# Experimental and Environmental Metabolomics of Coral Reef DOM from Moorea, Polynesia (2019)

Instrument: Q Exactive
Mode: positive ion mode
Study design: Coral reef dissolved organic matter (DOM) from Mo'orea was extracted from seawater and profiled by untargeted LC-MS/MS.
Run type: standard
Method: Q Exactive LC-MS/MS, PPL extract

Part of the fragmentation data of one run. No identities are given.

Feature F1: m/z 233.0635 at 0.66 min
83.049=1408
84.045=2162
84.081=1937
86.097=3405
98.060=2988
102.055=2054
111.044=2075
114.055=1410
120.081=2024
124.076=1426
126.055=1754
130.087=1596
156.066=2131
165.102=1815
170.081=2853
186.958=2302
188.143=1724
197.128=1763
204.969=1641
215.104=2499
216.139=1889
233.064=10000

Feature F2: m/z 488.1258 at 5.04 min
131.016=5347
133.032=9204
149.027=9731
195.029=6821
291.054=10000
315.123=5776
329.139=4614
343.118=4841
347.113=4675
357.134=6250
375.106=5615
375.145=7676
393.114=6030
403.144=6001
407.126=4929
407.172=4871
417.154=4495
421.111=4509
421.160=4673
435.173=7598
453.136=5884
453.192=4722

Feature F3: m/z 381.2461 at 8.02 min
79.054=1099
81.070=1604
91.054=746
93.070=1830
95.086=1168
97.065=780
105.070=1129
107.086=1081
109.065=936
119.086=967
121.065=1093
121.101=1295
123.081=891
131.086=901
133.101=1175
145.101=868
147.081=823
159.117=848
177.128=1447
205.159=767
243.138=724
381.246=10000

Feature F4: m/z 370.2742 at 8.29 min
93.070=502
95.086=549
119.086=784
133.101=516
145.101=956
148.112=1046
159.117=629
171.117=574
181.122=715
183.117=559
185.133=724
193.063=863
197.133=509
275.128=513
293.138=496
303.159=574
309.222=616
321.133=657
321.170=558
335.185=737
341.248=1160
370.274=10000

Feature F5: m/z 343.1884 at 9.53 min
81.070=7804
93.070=6028
95.086=8301
98.984=6708
105.070=5695
107.086=7244
109.101=7558
119.086=7153
121.101=7066
133.101=6535
143.011=6158
145.101=6776
149.096=5748
159.117=5709
173.096=5512
191.107=5425
215.144=5801
233.154=5376
243.100=8412
261.149=6390
293.175=5917
343.191=10000

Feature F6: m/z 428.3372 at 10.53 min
81.070=6255
83.049=4631
93.070=6519
95.086=10000
99.044=3892
105.070=5005
107.086=5791
109.101=7954
119.086=6123
121.065=4175
121.101=6616
123.080=3840
123.117=4622
133.101=5293
147.117=4062
151.076=4993
159.117=4099
271.154=7163
333.243=5449
361.275=4160
379.288=5239
428.334=5342
